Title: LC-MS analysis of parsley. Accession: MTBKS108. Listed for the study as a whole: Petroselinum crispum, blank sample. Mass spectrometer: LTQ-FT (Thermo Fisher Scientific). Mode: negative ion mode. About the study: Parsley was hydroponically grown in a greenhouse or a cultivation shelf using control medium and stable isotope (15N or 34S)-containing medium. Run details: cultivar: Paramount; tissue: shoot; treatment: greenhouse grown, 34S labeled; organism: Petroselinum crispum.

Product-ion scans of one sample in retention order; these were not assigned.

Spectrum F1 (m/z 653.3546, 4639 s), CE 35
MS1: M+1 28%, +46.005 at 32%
minor (≤ 8 %): 355.3212; 373.0143; 399.3125; 441.4001; 454.9589; 585.0446; 587.5779 | intermediate (8–33 %): 417.4500; 609.2899 | dominant (> 33 %): 635.3234

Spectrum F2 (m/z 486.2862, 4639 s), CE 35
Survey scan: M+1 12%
intermediate (8–33 %): 280.0875; 281.1480; 421.3823; 428.2707; 430.3228; 469.4934 | dominant (> 33 %): 422.3922; 429.3086; 470.3707; 471.3473

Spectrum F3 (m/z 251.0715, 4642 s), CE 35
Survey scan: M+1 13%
intermediate (8–33 %): 178.9750; 181.0336; 209.0678; 224.2841; 233.0806 | dominant (> 33 %): 206.1568; 207.1412; 208.2100; 222.2281; 223.1400

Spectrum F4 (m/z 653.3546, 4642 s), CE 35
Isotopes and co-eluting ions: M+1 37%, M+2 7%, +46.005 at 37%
minor (≤ 8 %): 211.1697; 223.2769; 349.4180; 459.1027; 607.3893; 621.3353 | intermediate (8–33 %): 399.3536; 417.4236; 609.2123 | dominant (> 33 %): 635.3989

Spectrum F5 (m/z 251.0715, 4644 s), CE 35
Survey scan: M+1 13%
intermediate (8–33 %): 113.0052; 137.1279; 149.1511; 179.2289; 208.1467; 222.0380; 233.2921 | dominant (> 33 %): 207.1908; 209.1264; 223.1570

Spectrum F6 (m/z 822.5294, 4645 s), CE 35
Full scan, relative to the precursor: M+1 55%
minor (≤ 8 %): 776.4131; 786.6719 | dominant (> 33 %): 762.3983

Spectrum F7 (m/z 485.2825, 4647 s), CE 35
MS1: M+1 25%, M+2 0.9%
minor (≤ 8 %): 413.3045 | intermediate (8–33 %): 256.2735; 422.3996; 428.2702; 471.3469 | dominant (> 33 %): 280.1549; 421.3994; 429.2832; 469.2743; 470.2993

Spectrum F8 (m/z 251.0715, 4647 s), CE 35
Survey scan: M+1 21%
intermediate (8–33 %): 129.9626; 149.0270; 192.1927; 193.0891; 208.9791 | dominant (> 33 %): 207.1504; 208.0845; 222.1646; 223.0021; 233.1071

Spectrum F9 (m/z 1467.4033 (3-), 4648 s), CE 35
minor (≤ 8 %): 1452.7704 | intermediate (8–33 %): 1295.5698; 1428.2678; 1432.1483; 1436.9479; 1442.8815; 1446.9347; 1943.7062; 1965.5524 | dominant (> 33 %): 1438.1748

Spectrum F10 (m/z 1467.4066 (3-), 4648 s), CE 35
minor (≤ 8 %): 1310.2515 | intermediate (8–33 %): 1295.6780; 1428.5294; 1432.6273; 1437.0453; 1443.1227; 1447.1868; 1943.5813; 1965.7546 | dominant (> 33 %): 1438.4120

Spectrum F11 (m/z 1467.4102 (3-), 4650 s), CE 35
minor (≤ 8 %): 1310.2456; 1436.9817; 1965.8484 | intermediate (8–33 %): 1295.5134; 1428.2927; 1432.3245; 1442.8464; 1446.9840; 1943.6566 | dominant (> 33 %): 1438.1803

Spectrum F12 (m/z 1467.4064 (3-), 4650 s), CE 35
minor (≤ 8 %): 1437.0570 | intermediate (8–33 %): 1295.7346; 1428.4255; 1432.6188; 1443.2511; 1447.2766; 1452.9767; 1944.1273; 1965.9451 | dominant (> 33 %): 1438.3489

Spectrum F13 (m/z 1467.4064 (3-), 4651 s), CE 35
intermediate (8–33 %): 1295.5530; 1309.9917; 1428.0940; 1431.9916; 1436.6398; 1442.7128; 1446.8016; 1452.7158; 1943.5168 | dominant (> 33 %): 1438.0396

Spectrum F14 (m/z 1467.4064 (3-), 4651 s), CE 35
minor (≤ 8 %): 1310.5543 | intermediate (8–33 %): 1296.1449; 1428.6139; 1432.9287; 1443.2672; 1447.3778; 1453.1902; 1944.5465; 1966.0460 | dominant (> 33 %): 1438.6145

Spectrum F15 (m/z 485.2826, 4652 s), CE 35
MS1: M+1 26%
minor (≤ 8 %): 455.4123 | intermediate (8–33 %): 255.3096; 413.3837; 428.3391; 471.3357 | dominant (> 33 %): 280.1776; 421.4020; 429.2599; 469.3143; 470.3270

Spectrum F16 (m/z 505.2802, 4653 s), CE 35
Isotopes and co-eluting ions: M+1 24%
minor (≤ 8 %): 145.0333; 285.3256 | dominant (> 33 %): 413.2441; 431.3547

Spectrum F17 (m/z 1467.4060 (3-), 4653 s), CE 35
minor (≤ 8 %): 1310.0668; 1452.8187 | intermediate (8–33 %): 1295.5249; 1428.2076; 1432.3260; 1442.8967; 1446.9586; 1943.7712; 1965.9938 | dominant (> 33 %): 1438.1530

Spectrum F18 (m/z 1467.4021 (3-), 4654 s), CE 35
minor (≤ 8 %): 1310.3352 | intermediate (8–33 %): 1295.7354; 1428.4716; 1432.6051; 1443.1962; 1447.1476; 1453.0035; 1943.6530; 1965.5988 | dominant (> 33 %): 1438.3885

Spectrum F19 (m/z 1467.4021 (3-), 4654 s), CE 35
intermediate (8–33 %): 1295.3479; 1309.8998; 1428.1971; 1432.1090; 1442.7159; 1452.6331; 1943.4677; 1965.4584 | dominant (> 33 %): 1438.0825; 1446.8802

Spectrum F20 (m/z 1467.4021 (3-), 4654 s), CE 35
minor (≤ 8 %): 1351.2014 | intermediate (8–33 %): 1296.0457; 1428.6847; 1432.9978; 1443.0775; 1453.1586; 1944.2308; 1966.5134 | dominant (> 33 %): 1438.6416; 1447.3368

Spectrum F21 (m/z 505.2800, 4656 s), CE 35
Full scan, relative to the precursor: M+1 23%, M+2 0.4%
minor (≤ 8 %): 145.0036 | dominant (> 33 %): 413.2573; 431.3237

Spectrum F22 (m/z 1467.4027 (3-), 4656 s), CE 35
intermediate (8–33 %): 1295.3401; 1309.8721; 1428.1259; 1432.1592; 1436.7739; 1442.6467; 1446.9083; 1943.3080; 1965.4323 | dominant (> 33 %): 1438.0521

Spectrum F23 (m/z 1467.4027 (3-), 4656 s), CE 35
minor (≤ 8 %): 1310.5823; 1428.2836; 1944.5369 | intermediate (8–33 %): 1295.8931; 1432.9523; 1443.2977; 1447.4410; 1453.1324; 1965.9080 | dominant (> 33 %): 1438.6360

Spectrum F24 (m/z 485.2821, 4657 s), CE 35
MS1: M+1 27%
intermediate (8–33 %): 255.1930; 256.2393; 422.4147; 428.2625; 429.3142; 471.3958 | dominant (> 33 %): 280.1552; 421.3262; 469.3135; 470.2841

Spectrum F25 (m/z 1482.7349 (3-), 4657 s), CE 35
intermediate (8–33 %): 683.7563; 1142.6805; 1440.4292; 1443.6376; 1462.7716 | dominant (> 33 %): 799.5528; 1151.8171; 1270.4180; 1851.1843; 1986.5863

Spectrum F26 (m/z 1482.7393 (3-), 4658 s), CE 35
dominant (> 33 %): 1234.5034; 1235.5842; 1395.4716; 1415.1104; 1430.0530; 1443.2432; 1453.9083; 1468.2927; 1573.5077; 1723.6802

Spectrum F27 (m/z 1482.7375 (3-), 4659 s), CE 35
intermediate (8–33 %): 1309.8865; 1468.7119; 1473.4326; 1963.8104 | dominant (> 33 %): 1142.6111; 1351.9519; 1372.4452; 1443.9104; 1462.7426; 1988.9039

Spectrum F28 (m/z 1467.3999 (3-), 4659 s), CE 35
minor (≤ 8 %): 1428.8210 | intermediate (8–33 %): 1296.3191; 1310.7893; 1433.1028; 1443.6781; 1447.7914; 1453.4850; 1944.9421; 1966.6788 | dominant (> 33 %): 1439.0472

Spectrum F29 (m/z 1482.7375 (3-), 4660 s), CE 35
intermediate (8–33 %): 1081.7891; 1151.0472; 1447.3903; 1459.8710 | dominant (> 33 %): 1341.1304; 1437.4668; 1446.6155; 1452.8088; 1950.4597; 1988.4139

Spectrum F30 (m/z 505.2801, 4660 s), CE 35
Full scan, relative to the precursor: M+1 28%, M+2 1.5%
minor (≤ 8 %): 145.0904 | dominant (> 33 %): 413.2827; 431.3942

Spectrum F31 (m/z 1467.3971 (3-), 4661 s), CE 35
minor (≤ 8 %): 1310.8337; 1944.7823 | intermediate (8–33 %): 1296.3768; 1428.9758; 1432.8713; 1443.6393; 1447.7875; 1453.6042; 1966.7273 | dominant (> 33 %): 1438.9602

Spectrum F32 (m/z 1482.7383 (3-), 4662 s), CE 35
intermediate (8–33 %): 1433.0304; 1482.7504; 1831.9730 | dominant (> 33 %): 1308.9880; 1447.6636; 1454.0684; 1461.5056; 1462.1084; 1966.1677

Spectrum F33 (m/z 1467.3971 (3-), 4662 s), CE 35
intermediate (8–33 %): 1037.1521; 1279.2200; 1327.6620; 1428.0142; 1436.6008; 1804.6471 | dominant (> 33 %): 1431.9802; 1437.8495; 1442.5688; 1446.8347

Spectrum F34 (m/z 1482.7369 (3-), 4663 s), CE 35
intermediate (8–33 %): 575.4957; 617.3107; 1234.7432 | dominant (> 33 %): 1443.9874; 1458.9819; 1462.1844; 1463.4410; 1645.7374; 1687.8339; 1957.9979

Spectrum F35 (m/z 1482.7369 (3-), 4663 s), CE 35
intermediate (8–33 %): 834.7167; 1281.7581; 1366.7062; 1438.5609; 1440.8391; 1723.6265; 1966.0592 | dominant (> 33 %): 1452.0375; 1453.0319; 1455.8829

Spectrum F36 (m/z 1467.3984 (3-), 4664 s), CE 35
intermediate (8–33 %): 1296.2573; 1311.0443; 1429.1136; 1433.1190; 1443.7365; 1447.8564; 1453.7155; 1944.6686; 1967.0358 | dominant (> 33 %): 1439.0347

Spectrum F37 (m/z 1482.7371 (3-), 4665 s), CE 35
dominant (> 33 %): 570.6387; 613.8107; 1438.6655; 1444.1007; 1453.7665; 1454.6069; 1746.4930; 1857.2828; 1966.5470; 1989.9143

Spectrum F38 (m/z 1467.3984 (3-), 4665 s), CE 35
intermediate (8–33 %): 1038.4468; 1295.2595; 1407.9773; 1421.9315; 1431.9935; 1943.3518; 1965.4816 | dominant (> 33 %): 1437.9126; 1442.4082; 1446.6095

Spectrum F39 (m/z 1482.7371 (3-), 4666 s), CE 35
minor (≤ 8 %): 770.5161; 1461.3030 | intermediate (8–33 %): 1117.6262; 1441.2651; 1848.2196; 1864.9342; 1882.8453 | dominant (> 33 %): 1453.0420

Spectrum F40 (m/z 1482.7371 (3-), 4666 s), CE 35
intermediate (8–33 %): 976.0094; 1151.3486; 1443.0627; 1443.9784; 1454.0341; 1454.8286; 1456.2484; 1467.4041; 1701.3029 | dominant (> 33 %): 1463.0902

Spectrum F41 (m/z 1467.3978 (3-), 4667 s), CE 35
intermediate (8–33 %): 1295.2173; 1310.0527; 1427.8431; 1432.3026; 1828.9633; 1928.1975; 1943.3507 | dominant (> 33 %): 1438.0480; 1442.6979; 1446.7212

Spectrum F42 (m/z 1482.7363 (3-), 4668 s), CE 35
intermediate (8–33 %): 1414.5521; 1432.5737; 1986.4006 | dominant (> 33 %): 1137.0090; 1311.6936; 1454.3546; 1456.6082; 1463.4415; 1946.1339; 1968.0881

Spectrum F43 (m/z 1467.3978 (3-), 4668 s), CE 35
minor (≤ 8 %): 1296.6770; 1438.3231; 1945.7449 | intermediate (8–33 %): 1429.5181; 1433.6051; 1444.1395; 1453.9513; 1967.5616 | dominant (> 33 %): 1439.4277; 1448.1713

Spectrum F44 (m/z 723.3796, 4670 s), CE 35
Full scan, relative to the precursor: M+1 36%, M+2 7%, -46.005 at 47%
minor (≤ 8 %): 415.1362; 663.2942; 695.2433 | intermediate (8–33 %): 397.1915 | dominant (> 33 %): 677.1423

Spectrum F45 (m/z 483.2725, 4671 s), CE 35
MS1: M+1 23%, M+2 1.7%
minor (≤ 8 %): 227.1257 | intermediate (8–33 %): 152.9565 | dominant (> 33 %): 255.2035

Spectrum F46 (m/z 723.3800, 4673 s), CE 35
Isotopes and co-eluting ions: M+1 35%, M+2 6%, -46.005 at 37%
minor (≤ 8 %): 415.1804; 678.9780; 704.9429 | intermediate (8–33 %): 397.2362 | dominant (> 33 %): 677.1777

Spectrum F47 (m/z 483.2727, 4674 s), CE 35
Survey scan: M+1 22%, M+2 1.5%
minor (≤ 8 %): 227.0446; 245.0641 | intermediate (8–33 %): 153.0233 | dominant (> 33 %): 255.2601

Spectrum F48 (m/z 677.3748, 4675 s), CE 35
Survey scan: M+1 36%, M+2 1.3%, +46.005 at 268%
minor (≤ 8 %): 235.1147; 253.1548; 279.3232; 287.1834; 305.1613; 323.0334 | dominant (> 33 %): 397.1904; 415.2557

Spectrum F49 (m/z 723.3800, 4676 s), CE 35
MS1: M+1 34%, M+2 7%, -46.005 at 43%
minor (≤ 8 %): 705.3551 | intermediate (8–33 %): 397.1343 | dominant (> 33 %): 677.1312

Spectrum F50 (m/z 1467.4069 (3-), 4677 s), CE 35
minor (≤ 8 %): 1310.1899; 1452.8024; 1943.9910 | intermediate (8–33 %): 1295.4856; 1428.4957; 1432.4138; 1442.7677; 1446.9613; 1965.3899 | dominant (> 33 %): 1438.2091

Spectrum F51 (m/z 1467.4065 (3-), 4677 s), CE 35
minor (≤ 8 %): 1310.3186; 1428.1879; 1452.9537 | intermediate (8–33 %): 1295.7832; 1432.4137; 1443.0411; 1447.2175; 1943.9735; 1965.9973 | dominant (> 33 %): 1438.4232

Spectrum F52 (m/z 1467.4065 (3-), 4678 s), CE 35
intermediate (8–33 %): 1295.3428; 1428.0255; 1432.0045; 1436.8646; 1442.7821; 1446.8962; 1452.7512; 1943.2426; 1965.3124 | dominant (> 33 %): 1438.1428

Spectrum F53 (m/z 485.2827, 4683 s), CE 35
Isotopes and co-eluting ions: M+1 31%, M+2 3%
intermediate (8–33 %): 256.2768; 422.4740; 427.2993; 428.3680; 471.4450 | dominant (> 33 %): 280.1341; 421.3792; 429.3155; 469.3099; 470.3310

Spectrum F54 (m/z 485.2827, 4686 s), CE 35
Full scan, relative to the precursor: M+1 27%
intermediate (8–33 %): 256.3130; 422.4634; 427.5108; 428.3502; 471.4470 | dominant (> 33 %): 280.2772; 421.4201; 429.2746; 469.2983; 470.3927

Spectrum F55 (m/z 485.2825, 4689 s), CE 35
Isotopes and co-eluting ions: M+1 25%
intermediate (8–33 %): 256.3113; 422.4465; 428.3283; 455.3576; 471.3349 | dominant (> 33 %): 280.1928; 421.3918; 429.2812; 469.3350; 470.3703

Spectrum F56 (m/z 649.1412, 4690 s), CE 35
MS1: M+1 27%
minor (≤ 8 %): 317.1469; 417.4078; 558.3221; 565.3477; 589.1541; 590.6534; 611.2239; 630.6834; 631.3393 | dominant (> 33 %): 605.2391

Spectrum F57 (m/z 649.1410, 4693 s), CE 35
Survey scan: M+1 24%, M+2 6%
minor (≤ 8 %): 412.2155; 501.4932; 590.6796; 631.4526 | dominant (> 33 %): 605.2508

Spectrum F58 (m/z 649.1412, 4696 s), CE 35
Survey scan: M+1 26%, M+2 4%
minor (≤ 8 %): 456.5449; 529.2141; 577.3182; 589.2676; 602.3431; 603.2591; 612.5556; 628.6724; 631.4166 | dominant (> 33 %): 605.2385

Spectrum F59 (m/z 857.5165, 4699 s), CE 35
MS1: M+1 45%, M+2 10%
minor (≤ 8 %): 563.2850; 576.1443; 578.9540 | intermediate (8–33 %): 297.2422; 595.2729; 597.1220; 811.6495 | dominant (> 33 %): 279.3381; 415.3168; 577.3217

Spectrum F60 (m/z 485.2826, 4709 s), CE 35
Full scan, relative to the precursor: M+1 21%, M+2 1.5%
minor (≤ 8 %): 413.3247 | intermediate (8–33 %): 422.4041; 427.3650; 428.3824; 429.3157; 471.3164 | dominant (> 33 %): 280.1815; 421.3982; 469.2573; 470.3427

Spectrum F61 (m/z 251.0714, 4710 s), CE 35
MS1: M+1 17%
intermediate (8–33 %): 104.8876; 136.9549; 194.0623; 221.0521 | dominant (> 33 %): 207.1716; 207.9972; 222.2115; 223.1805; 233.2687; 234.9463

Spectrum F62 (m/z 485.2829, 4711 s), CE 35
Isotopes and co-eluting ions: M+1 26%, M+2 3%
intermediate (8–33 %): 422.4600; 427.2436; 428.2946; 430.4045; 471.3806 | dominant (> 33 %): 280.1226; 421.3257; 429.3115; 469.3352; 470.2945

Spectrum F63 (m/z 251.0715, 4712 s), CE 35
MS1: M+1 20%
intermediate (8–33 %): 148.8347; 163.0862; 179.1548; 180.0538; 193.9142; 208.1591 | dominant (> 33 %): 207.2046; 222.0698; 223.1126; 233.2919

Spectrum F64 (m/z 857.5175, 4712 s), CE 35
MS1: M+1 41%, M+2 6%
minor (≤ 8 %): 278.2140; 281.0702; 315.1147 | intermediate (8–33 %): 241.0305; 297.1093; 579.4936; 595.3295 | dominant (> 33 %): 279.2990; 415.2719; 577.3344

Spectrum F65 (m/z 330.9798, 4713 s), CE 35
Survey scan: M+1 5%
minor (≤ 8 %): 180.9738; 262.8267; 287.2293; 311.1460 | intermediate (8–33 %): 270.9023 | dominant (> 33 %): 313.3805

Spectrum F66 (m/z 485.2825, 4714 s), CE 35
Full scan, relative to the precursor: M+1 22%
minor (≤ 8 %): 413.3085; 430.4019 | intermediate (8–33 %): 422.4210; 428.2699; 471.3321 | dominant (> 33 %): 280.2086; 421.3585; 429.3040; 469.3193; 470.3382

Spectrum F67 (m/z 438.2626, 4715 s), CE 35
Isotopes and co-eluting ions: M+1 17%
minor (≤ 8 %): 196.0281 | dominant (> 33 %): 241.2323

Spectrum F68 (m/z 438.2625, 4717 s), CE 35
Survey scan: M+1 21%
minor (≤ 8 %): 196.0044 | dominant (> 33 %): 241.2482

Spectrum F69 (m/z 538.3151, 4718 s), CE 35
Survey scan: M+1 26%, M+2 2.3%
dominant (> 33 %): 478.3425

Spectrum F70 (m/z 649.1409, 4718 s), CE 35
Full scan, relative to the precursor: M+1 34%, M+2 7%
minor (≤ 8 %): 411.4423; 413.0546; 439.4471; 455.0276; 543.2779; 589.0855; 602.2176; 603.0811; 618.2266 | dominant (> 33 %): 605.3044

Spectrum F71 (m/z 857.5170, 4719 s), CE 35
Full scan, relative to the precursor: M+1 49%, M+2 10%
minor (≤ 8 %): 280.1371; 417.3691; 839.2056 | intermediate (8–33 %): 277.3444; 297.0149; 579.4560; 595.3893 | dominant (> 33 %): 279.2457; 415.2963; 577.3620

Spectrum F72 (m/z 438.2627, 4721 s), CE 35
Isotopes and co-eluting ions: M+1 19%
minor (≤ 8 %): 196.0892 | dominant (> 33 %): 241.2538

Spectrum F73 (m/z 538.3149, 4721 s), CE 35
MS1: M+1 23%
dominant (> 33 %): 478.2551

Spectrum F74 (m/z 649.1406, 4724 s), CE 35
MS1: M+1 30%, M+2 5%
minor (≤ 8 %): 421.2621; 477.1725; 498.4927; 529.5165; 588.5891; 602.6569; 603.3344; 604.7164; 615.6626 | dominant (> 33 %): 605.3217

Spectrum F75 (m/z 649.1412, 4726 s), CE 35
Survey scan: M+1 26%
minor (≤ 8 %): 467.2061; 513.3111; 561.5579; 585.6873; 587.1978; 588.3243; 589.1284; 606.4750; 630.9987 | dominant (> 33 %): 605.2136

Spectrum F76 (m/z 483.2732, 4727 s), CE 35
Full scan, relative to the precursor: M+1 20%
intermediate (8–33 %): 245.0748; 391.3166; 437.2887; 439.2420; 448.4475; 456.2083; 465.4312 | dominant (> 33 %): 152.9659; 227.1221; 447.2034

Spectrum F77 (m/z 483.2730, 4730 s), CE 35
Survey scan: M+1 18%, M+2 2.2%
minor (≤ 8 %): 227.0016; 245.0838; 439.2891; 465.3007 | intermediate (8–33 %): 152.9526; 447.2762 | dominant (> 33 %): 255.3036

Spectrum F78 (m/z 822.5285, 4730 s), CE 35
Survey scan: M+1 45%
minor (≤ 8 %): 731.0615; 760.7892; 786.7578; 790.1288 | intermediate (8–33 %): 761.8685 | dominant (> 33 %): 762.5257

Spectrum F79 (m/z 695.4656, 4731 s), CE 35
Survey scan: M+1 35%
minor (≤ 8 %): 277.2769; 341.3668; 533.0031; 648.9622; 651.0553; 677.1675 | dominant (> 33 %): 279.2837; 415.2129; 433.1581; 631.0251

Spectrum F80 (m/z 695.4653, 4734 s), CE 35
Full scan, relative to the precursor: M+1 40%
minor (≤ 8 %): 280.3073; 281.1352; 463.2006; 537.3533; 677.2547 | intermediate (8–33 %): 651.3057 | dominant (> 33 %): 279.2701; 415.2068; 433.3417; 630.9481

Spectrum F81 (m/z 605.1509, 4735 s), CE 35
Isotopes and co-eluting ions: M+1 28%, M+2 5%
minor (≤ 8 %): 311.1414; 443.2443; 455.0956 | dominant (> 33 %): 269.0546; 473.1084; 545.2662; 563.2244

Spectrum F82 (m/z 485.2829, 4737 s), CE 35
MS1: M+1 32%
intermediate (8–33 %): 422.4148; 427.3427; 428.3078; 449.0640; 471.3421 | dominant (> 33 %): 280.1358; 421.3816; 429.3676; 469.2987; 470.3208

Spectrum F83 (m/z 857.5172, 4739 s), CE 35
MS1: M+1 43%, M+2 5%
minor (≤ 8 %): 241.2087; 277.2665; 695.7380; 813.1621 | intermediate (8–33 %): 297.2289; 579.3422; 595.2519 | dominant (> 33 %): 279.3003; 415.2711; 577.2922

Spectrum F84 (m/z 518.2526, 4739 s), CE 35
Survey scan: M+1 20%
minor (≤ 8 %): 153.0123; 472.1454; 500.5148 | intermediate (8–33 %): 482.0944 | dominant (> 33 %): 431.3351

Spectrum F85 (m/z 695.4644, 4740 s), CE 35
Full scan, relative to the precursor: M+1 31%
minor (≤ 8 %): 452.2936; 517.9059; 591.3478; 677.1463; 677.8848 | intermediate (8–33 %): 659.1398 | dominant (> 33 %): 279.2966; 415.2349; 433.3650; 631.0222

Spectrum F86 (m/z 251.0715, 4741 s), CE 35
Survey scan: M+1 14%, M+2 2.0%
intermediate (8–33 %): 192.9795; 194.2111; 209.0931; 236.2146 | dominant (> 33 %): 195.2492; 207.0912; 208.2219; 222.0137; 223.0270; 233.1409

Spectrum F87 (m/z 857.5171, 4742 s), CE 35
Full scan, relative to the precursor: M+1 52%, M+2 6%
minor (≤ 8 %): 277.3296; 280.2952; 297.0255; 576.4101; 579.4138; 595.2568 | intermediate (8–33 %): 241.0450 | dominant (> 33 %): 279.2014; 415.2297; 577.3993

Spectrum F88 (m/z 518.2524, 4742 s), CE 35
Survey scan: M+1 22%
minor (≤ 8 %): 265.1833; 446.2469; 472.0047; 501.4484 | intermediate (8–33 %): 152.9422; 482.2197 | dominant (> 33 %): 431.3130

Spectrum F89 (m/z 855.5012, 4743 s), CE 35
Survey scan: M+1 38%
intermediate (8–33 %): 240.9780; 594.9565; 781.2505; 809.2387 | dominant (> 33 %): 277.2638; 279.2030; 413.2805; 415.3445; 575.3120; 577.3515

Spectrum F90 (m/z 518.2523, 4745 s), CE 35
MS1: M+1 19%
minor (≤ 8 %): 455.4326; 472.2971; 473.3832; 499.9382; 501.5285 | intermediate (8–33 %): 152.9791; 482.1394 | dominant (> 33 %): 431.2263

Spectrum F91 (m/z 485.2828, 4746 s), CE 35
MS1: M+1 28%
intermediate (8–33 %): 422.3229; 428.3300; 429.3494; 449.2547; 467.2389; 471.4094 | dominant (> 33 %): 280.1815; 421.4200; 469.2982; 470.3652

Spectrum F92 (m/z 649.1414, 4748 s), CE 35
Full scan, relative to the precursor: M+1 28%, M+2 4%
minor (≤ 8 %): 423.2308; 550.6315; 577.4896; 589.4566; 596.5696; 603.6082; 612.7380; 629.3485; 631.6155 | dominant (> 33 %): 605.2458

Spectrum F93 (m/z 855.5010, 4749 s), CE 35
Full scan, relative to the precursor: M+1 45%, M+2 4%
intermediate (8–33 %): 297.0698; 547.1956; 593.3289 | dominant (> 33 %): 277.2726; 279.2865; 413.2635; 415.2590; 575.3818; 577.4034; 809.4421

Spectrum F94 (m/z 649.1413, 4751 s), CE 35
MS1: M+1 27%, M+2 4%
minor (≤ 8 %): 279.2503; 444.9649; 474.9726; 577.2468; 579.0740; 580.9888; 595.3431; 631.2814 | dominant (> 33 %): 605.2177

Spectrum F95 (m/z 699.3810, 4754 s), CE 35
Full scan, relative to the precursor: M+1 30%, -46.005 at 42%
minor (≤ 8 %): 416.4690; 441.3618; 631.0810; 681.3078; 684.6701 | intermediate (8–33 %): 279.3163; 397.2297 | dominant (> 33 %): 653.1721

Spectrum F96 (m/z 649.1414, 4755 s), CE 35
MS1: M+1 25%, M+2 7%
minor (≤ 8 %): 433.3793; 441.3264; 529.1838; 603.4914; 621.1877; 628.9123; 630.2700 | intermediate (8–33 %): 604.7530; 631.5944 | dominant (> 33 %): 605.3552

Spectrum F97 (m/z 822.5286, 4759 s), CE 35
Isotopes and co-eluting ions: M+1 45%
minor (≤ 8 %): 275.2025; 540.6314; 714.0905; 786.3359 | dominant (> 33 %): 762.4761

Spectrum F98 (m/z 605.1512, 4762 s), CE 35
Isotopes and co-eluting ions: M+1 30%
minor (≤ 8 %): 311.0703; 443.1523; 455.2152 | intermediate (8–33 %): 473.1932 | dominant (> 33 %): 269.1538; 545.1570; 563.2647

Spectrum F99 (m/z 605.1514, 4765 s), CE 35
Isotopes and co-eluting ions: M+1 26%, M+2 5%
minor (≤ 8 %): 311.1703; 443.1868 | intermediate (8–33 %): 473.1386 | dominant (> 33 %): 269.1293; 545.2437; 563.2844

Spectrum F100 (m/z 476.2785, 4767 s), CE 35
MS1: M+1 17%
dominant (> 33 %): 279.2263

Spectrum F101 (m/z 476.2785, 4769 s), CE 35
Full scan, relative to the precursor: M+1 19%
dominant (> 33 %): 279.2317

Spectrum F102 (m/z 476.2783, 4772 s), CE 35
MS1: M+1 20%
dominant (> 33 %): 279.2364

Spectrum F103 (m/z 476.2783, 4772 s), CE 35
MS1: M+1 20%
minor (≤ 8 %): 196.1461 | dominant (> 33 %): 279.2826; 280.2543

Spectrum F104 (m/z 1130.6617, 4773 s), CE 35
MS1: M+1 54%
dominant (> 33 %): 394.2808; 770.6950; 857.4600; 991.9429; 1068.8373; 1076.4952; 1081.7859; 1102.5908; 1112.2231

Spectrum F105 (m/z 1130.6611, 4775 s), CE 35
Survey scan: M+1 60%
intermediate (8–33 %): 1056.9795; 1068.2434 | dominant (> 33 %): 905.3032; 916.0311; 1054.1803

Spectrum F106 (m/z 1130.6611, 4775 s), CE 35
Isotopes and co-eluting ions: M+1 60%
dominant (> 33 %): 476.3355; 495.4275; 822.3605; 858.9231; 962.8060; 1061.2385; 1113.1799

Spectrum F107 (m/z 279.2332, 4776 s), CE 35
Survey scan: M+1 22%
minor (≤ 8 %): 233.2259; 235.0981; 237.1022; 243.1465; 263.2091 | intermediate (8–33 %): 259.2245 | dominant (> 33 %): 261.3012

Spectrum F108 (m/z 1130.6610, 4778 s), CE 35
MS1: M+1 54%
dominant (> 33 %): 370.1862; 544.3743; 672.6917; 821.3102; 867.6912; 991.9375; 1010.6659; 1111.7277; 1115.6587

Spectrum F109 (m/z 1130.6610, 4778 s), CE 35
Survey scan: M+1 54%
minor (≤ 8 %): 952.4730 | intermediate (8–33 %): 566.5798; 616.3167; 993.6448; 1068.6287; 1087.3368; 1095.1758; 1113.3910 | dominant (> 33 %): 821.4860

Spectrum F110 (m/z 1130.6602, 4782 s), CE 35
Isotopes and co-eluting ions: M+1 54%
intermediate (8–33 %): 807.9109 | dominant (> 33 %): 476.2959; 680.9277; 1087.6677

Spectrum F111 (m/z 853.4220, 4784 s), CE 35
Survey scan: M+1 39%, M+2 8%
intermediate (8–33 %): 717.0274; 737.3948; 749.3044; 773.3452; 775.4346; 791.4160; 793.4156; 817.3518 | dominant (> 33 %): 735.4263; 835.2796

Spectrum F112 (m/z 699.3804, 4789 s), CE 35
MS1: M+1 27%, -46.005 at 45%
minor (≤ 8 %): 397.2427; 398.0751; 683.7604; 684.4465 | intermediate (8–33 %): 653.1972 | dominant (> 33 %): 654.2780

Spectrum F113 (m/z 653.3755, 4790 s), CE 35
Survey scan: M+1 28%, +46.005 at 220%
minor (≤ 8 %): 235.0742; 236.0174; 609.9747; 636.3259 | intermediate (8–33 %): 305.2512; 608.2365 | dominant (> 33 %): 397.1044; 398.2172; 415.1594; 416.3182

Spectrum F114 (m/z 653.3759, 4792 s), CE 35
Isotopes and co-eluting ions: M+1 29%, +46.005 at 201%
minor (≤ 8 %): 235.0186; 253.2141; 287.0148; 305.2466 | dominant (> 33 %): 397.1927; 415.2109

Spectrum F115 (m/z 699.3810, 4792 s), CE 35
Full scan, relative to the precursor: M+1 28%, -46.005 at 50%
minor (≤ 8 %): 264.1452; 280.1837; 397.1375; 447.4138; 618.2253; 667.9982; 681.7325 | intermediate (8–33 %): 653.4311; 683.6634 | dominant (> 33 %): 654.2026

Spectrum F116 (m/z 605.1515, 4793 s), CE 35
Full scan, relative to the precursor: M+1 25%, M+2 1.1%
minor (≤ 8 %): 311.1584; 443.1296; 455.2373 | intermediate (8–33 %): 473.1772; 545.2089 | dominant (> 33 %): 269.0569; 563.2599

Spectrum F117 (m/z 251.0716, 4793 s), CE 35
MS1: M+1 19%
minor (≤ 8 %): 221.1649; 232.2345 | intermediate (8–33 %): 119.1227; 205.1143; 206.2037; 208.1260; 233.1241 | dominant (> 33 %): 207.1120; 222.0921; 223.1058

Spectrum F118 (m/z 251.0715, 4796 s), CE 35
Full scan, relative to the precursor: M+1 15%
intermediate (8–33 %): 128.0682; 168.9873; 179.1617; 180.0743; 181.0480; 195.1924; 233.2068 | dominant (> 33 %): 208.9986; 222.0399; 223.1899
